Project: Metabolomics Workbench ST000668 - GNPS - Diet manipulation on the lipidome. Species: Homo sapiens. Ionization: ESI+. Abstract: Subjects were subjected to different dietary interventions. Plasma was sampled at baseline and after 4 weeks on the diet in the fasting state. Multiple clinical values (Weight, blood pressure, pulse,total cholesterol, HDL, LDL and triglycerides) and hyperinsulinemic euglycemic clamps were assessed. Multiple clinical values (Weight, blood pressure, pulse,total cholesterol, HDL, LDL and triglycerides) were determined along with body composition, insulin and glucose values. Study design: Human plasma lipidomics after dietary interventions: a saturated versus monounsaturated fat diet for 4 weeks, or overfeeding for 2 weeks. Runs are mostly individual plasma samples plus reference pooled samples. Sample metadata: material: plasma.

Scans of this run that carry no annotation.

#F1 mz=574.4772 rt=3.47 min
149.0218   25;
167.0322   7;
184.0732   33;
191.0723   5;
251.1223   4;
279.0908   6;
279.1572   5;
279.2317   7;
363.2477   44;
367.2803   22;
391.2822   36;
436.3366   26;
515.3118   8;
534.3922   5;
552.3982   100;
552.4443   7;
557.4554   17;
574.4844   7

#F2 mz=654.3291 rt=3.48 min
363.2516   7;
391.2802   6;
436.3387   7;
552.3983   16;
581.2748   5;
637.3183   100;
654.3311   18

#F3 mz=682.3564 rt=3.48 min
552.3962   8;
581.2748   7;
637.3091   100;
654.3304   14;
659.2983   21;
682.3656   20

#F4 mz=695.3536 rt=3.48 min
59.0617   4;
436.3369   4;
552.4008   6;
581.2397   4;
581.2771   5;
637.3111   100;
654.3314   13;
659.2796   9;
659.3127   9;
682.3639   30;
695.3589   20

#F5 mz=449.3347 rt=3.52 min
59.0625   59;
284.2935   12;
301.1421   5;
413.2640   100;
425.3213   20;
449.3341   14

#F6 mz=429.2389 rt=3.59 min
88.1133   6;
130.9375   11;
325.1643   5;
383.2062   5;
383.3289   100;
429.2389   26

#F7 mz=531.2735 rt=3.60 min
119.0853   100;
133.0639   25;
383.3304   77;
429.2391   34;
531.2679   36

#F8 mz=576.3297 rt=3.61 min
119.0853   49;
133.0639   20;
263.1273   5;
383.3298   29;
397.1970   14;
411.1828   5;
429.2354   14;
531.2703   100;
531.3677   4;
541.4546   5;
559.4626   14;
576.3256   36

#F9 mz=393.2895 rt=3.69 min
149.0223   37;
150.0253   32;
151.0273   22;
167.0324   5;
168.0373   5;
298.3091   100;
332.2902   22;
393.2885   15

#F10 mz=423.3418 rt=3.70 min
149.0221   36;
150.0256   39;
151.0280   21;
167.0330   7;
168.0362   6;
169.0377   4;
191.0695   5;
192.0695   5;
209.0786   5;
210.0839   4;
280.1615   5;
281.1635   9;
298.3089   91;
332.2904   22;
348.3256   9;
393.2873   40;
423.3417   100

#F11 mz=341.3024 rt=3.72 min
57.0710   12;
85.1012   7;
149.0224   81;
171.0322   19;
177.0062   22;
177.0473   20;
195.0168   40;
195.0533   36;
201.0508   8;
205.0863   5;
219.0563   67;
237.0635   33;
237.0977   5;
279.0930   81;
279.1497   15;
279.2370   23;
285.2860   6;
341.3016   100

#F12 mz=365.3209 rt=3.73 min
195.0521   4;
219.0603   29;
237.0662   4;
237.1140   9;
267.2696   22;
279.0933   26;
285.2789   7;
299.3065   21;
327.3320   17;
341.0923   12;
341.3042   90;
342.1008   18;
359.1987   12;
359.3030   7;
359.3221   29;
359.3539   7;
365.3206   100

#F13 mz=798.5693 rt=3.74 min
149.0227   11;
184.0722   20;
279.1587   4;
381.2962   100;
391.2825   47;
780.5503   49;
798.5618   21

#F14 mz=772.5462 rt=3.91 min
184.0716   44;
358.3057   46;
413.2629   77;
414.2668   4;
748.5754   17;
754.5317   100;
772.5408   62

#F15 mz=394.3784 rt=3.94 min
59.0622   100;
149.0224   8;
150.0256   9;
151.0296   8;
152.0318   4;
195.1226   7;
301.2880   8;
319.2999   37;
336.3247   65;
377.3297   5;
381.2959   47;
381.3839   32;
383.3296   87

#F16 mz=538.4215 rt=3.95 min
124.9995   4;
149.0225   4;
150.0238   5;
151.0272   7;
184.0729   9;
195.1219   6;
240.2294   4;
301.2870   6;
319.2987   13;
336.3244   26;
377.3258   4;
381.2985   25;
381.3855   11;
383.3278   30;
394.2900   6;
394.3298   4;
394.3785   9;
538.4205   100

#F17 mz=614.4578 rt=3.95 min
177.0900   23;
336.3241   11;
381.2966   13;
383.3278   16;
394.3810   5;
538.4207   100;
614.4572   30

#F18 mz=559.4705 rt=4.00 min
149.0215   14;
177.0068   4;
177.0429   9;
191.0687   4;
195.0170   12;
195.0521   7;
219.0553   27;
219.0872   11;
237.0621   13;
237.0991   10;
260.0785   3;
278.2108   3;
279.0922   68;
279.1488   8;
279.2320   4;
541.4362   3;
559.4683   100

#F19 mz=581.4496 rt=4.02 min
209.1542   4;
279.2298   74;
301.1451   5;
413.2632   100;
429.3252   4;
523.4540   5;
541.4595   15;
559.4701   88;
564.4377   41;
576.4108   5;
576.4955   75;
581.4477   98

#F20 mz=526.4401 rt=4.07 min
88.1139   6;
174.1479   6;
297.2760   29;
312.3242   71;
312.3635   5;
315.3058   7;
333.3120   8;
351.3251   9;
361.3082   4;
415.2737   6;
430.2489   5;
430.3850   100;
439.3384   17;
456.3762   10;
526.4460   4

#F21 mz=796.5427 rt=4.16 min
184.0726   23;
326.3395   4;
613.4750   7;
737.4657   12;
756.5480   30;
778.5328   52;
796.5428   100

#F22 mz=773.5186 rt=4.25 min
184.0720   8;
219.1724   7;
745.4822   35;
755.5352   18;
766.4142   99;
773.5182   100

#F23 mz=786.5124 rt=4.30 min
59.0627   7;
184.0730   16;
350.3408   25;
768.5488   15;
786.5109   100

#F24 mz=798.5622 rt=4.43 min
184.0725   25;
391.2824   13;
647.5080   16;
739.4695   5;
780.5487   100;
798.5552   72

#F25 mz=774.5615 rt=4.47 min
184.0730   26;
756.5469   100;
774.5579   58

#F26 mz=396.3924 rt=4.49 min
59.0627   63;
303.3020   9;
312.3244   9;
321.3139   15;
324.3275   5;
338.3402   100;
383.3295   6;
383.3982   11;
396.3907   4

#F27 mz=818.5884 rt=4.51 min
184.0722   15;
360.3225   7;
613.4750   12;
737.4672   15;
778.5329   30;
796.5421   100;
800.5753   5;
818.5858   46

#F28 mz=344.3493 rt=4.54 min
305.3098   4;
321.3117   11;
323.3171   8;
327.0765   6;
340.3466   54;
344.3474   100

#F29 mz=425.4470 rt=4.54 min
88.1127   20;
321.3128   7;
323.3207   5;
327.0762   8;
340.3460   29;
344.3475   100

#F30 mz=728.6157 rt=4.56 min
149.0226   22;
167.0326   7;
279.1570   8;
344.3484   100;
391.2815   64;
681.6771   28

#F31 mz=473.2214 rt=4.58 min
147.0200   4;
165.0304   5;
360.3223   100;
361.0953   4;
417.1573   41;
473.2189   18

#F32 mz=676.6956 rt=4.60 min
184.0729   4;
303.3028   5;
321.3139   9;
322.3172   8;
338.3411   100;
339.3449   97;
673.5249   20

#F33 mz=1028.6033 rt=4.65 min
565.2413   7;
621.3073   100;
638.3331   41;
643.2888   79;
980.6201   30;
1028.6056   15

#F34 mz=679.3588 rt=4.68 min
59.0632   8;
509.1826   2;
565.2451   1;
621.3077   15;
666.3641   12;
677.1833   1;
679.3600   100

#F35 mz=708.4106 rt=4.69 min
88.1134   13;
679.3594   23;
708.4108   100

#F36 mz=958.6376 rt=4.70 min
509.1826   8;
565.2449   11;
621.3051   100;
708.4106   6;
958.6373   67

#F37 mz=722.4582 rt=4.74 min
102.1283   27;
509.1823   6;
565.2446   5;
621.3069   100

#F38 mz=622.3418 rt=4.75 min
223.0507   16;
224.0537   7;
271.2040   7;
272.2077   8;
279.1131   13;
280.1165   9;
335.1754   11;
336.1790   14;
453.1201   15;
454.1235   21;
509.1826   40;
510.1863   100;
565.2441   21;
566.2484   76

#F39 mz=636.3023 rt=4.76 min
223.0497   16;
224.0537   8;
271.2049   4;
272.2069   4;
279.1118   9;
280.1165   8;
397.0573   5;
434.1557   6;
453.1195   12;
454.1220   22;
509.1812   15;
510.1856   53;
566.2464   20;
622.3085   100

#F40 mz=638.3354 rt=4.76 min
215.1415   7;
223.0499   10;
271.2035   15;
279.1119   14;
335.1739   22;
397.0570   7;
453.1173   20;
509.1793   52;
565.2404   59;
619.3210   7;
621.3021   100;
622.3561   15;
622.7621   7;
622.9275   12;
623.1223   12;
623.3123   9;
623.5189   7;
638.3291   12

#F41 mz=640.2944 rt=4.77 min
509.1801   6;
510.1851   12;
511.1879   21;
566.2471   6;
567.2501   21;
622.3092   8;
623.3102   100

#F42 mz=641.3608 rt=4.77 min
455.1241   5;
510.1844   7;
511.1869   18;
512.1892   10;
567.2487   9;
568.2507   11;
623.3114   28;
624.3144   100

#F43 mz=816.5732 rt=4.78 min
184.0717   16;
511.1858   11;
512.1887   16;
567.2492   5;
568.2521   13;
623.3103   9;
624.3137   93;
641.3405   12;
816.5674   100

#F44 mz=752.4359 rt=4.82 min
132.1134   5;
132.1374   53;
223.0510   22;
241.0614   4;
271.2036   8;
279.1139   15;
335.1754   7;
397.0589   8;
433.1518   9;
453.1205   33;
509.1817   72;
565.2431   24;
569.2379   6;
621.3056   100;
752.4355   39

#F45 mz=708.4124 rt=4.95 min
88.1137   18;
509.1822   5;
565.2463   3;
621.3076   35;
666.3643   30;
708.4122   100

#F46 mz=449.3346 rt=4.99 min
59.0626   100;
149.0222   35;
167.0317   9;
191.0713   7;
209.0804   6;
279.1591   11;
307.2969   6;
391.2816   44;
403.3525   8;
417.3737   11;
445.3663   36;
449.3331   10

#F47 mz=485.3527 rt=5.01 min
174.1485   5;
325.3095   26;
391.2800   17;
445.3646   11;
449.3391   12;
458.4155   91;
478.3867   27;
485.3558   100

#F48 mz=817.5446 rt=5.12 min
184.0731   44;
219.1752   5;
391.2838   7;
436.3438   7;
688.3890   6;
784.5800   100;
802.5891   56;
817.5462   16

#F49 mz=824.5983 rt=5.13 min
184.0731   26;
637.4772   5;
761.4687   10;
765.4995   4;
784.5789   10;
802.5872   5;
806.5672   100;
820.5429   40

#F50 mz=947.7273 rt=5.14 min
184.0728   5;
485.3613   11;
765.4976   7;
806.5640   100;
820.5414   11;
824.5746   96;
858.5724   81

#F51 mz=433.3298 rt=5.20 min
151.0734   8;
167.0717   5;
228.9931   4;
301.1355   6;
352.3542   21;
413.2648   100

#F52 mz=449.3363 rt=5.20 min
59.0625   100;
151.0757   14;
167.0692   9;
301.1431   8;
352.3564   19;
413.2650   85;
415.3503   8;
433.3619   18;
449.3331   13

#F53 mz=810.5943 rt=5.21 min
184.0722   37;
514.4548   25;
623.4937   10;
638.4462   43;
697.5182   100;
747.4852   18;
756.5416   5;
774.5039   10;
774.5530   25;
788.5505   8;
788.5816   7;
792.5811   49;
806.5567   89;
810.5905   57

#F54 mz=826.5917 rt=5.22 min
184.0723   27;
514.4556   5;
638.4453   8;
697.5189   21;
747.4863   5;
774.5582   5;
792.5818   19;
806.5596   20;
808.5784   81;
810.5897   22;
826.5853   100

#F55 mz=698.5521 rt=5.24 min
514.4568   13;
515.4603   64;
638.4457   11;
639.4518   100

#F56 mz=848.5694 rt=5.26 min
184.0725   8;
625.5231   3;
665.5043   7;
749.5084   4;
780.5477   25;
789.4949   13;
790.5663   19;
798.5578   27;
808.5782   49;
830.5632   8;
848.5715   100

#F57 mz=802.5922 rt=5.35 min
184.0732   20;
664.4634   5;
723.5371   16;
728.5170   7;
784.5809   100;
802.5903   75

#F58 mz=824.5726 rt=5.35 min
184.0729   13;
641.5071   4;
723.5378   2;
765.4973   7;
784.5800   32;
802.5901   15;
804.5484   11;
806.5624   20;
822.5558   27;
824.5738   100

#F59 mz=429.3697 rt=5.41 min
165.0909   16;
331.3386   5;
340.3562   100;
349.3452   6;
366.3715   45;
429.3709   28

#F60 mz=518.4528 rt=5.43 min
88.1131   10;
167.0687   7;
340.3576   5;
431.3513   100;
489.4028   40;
518.4548   14
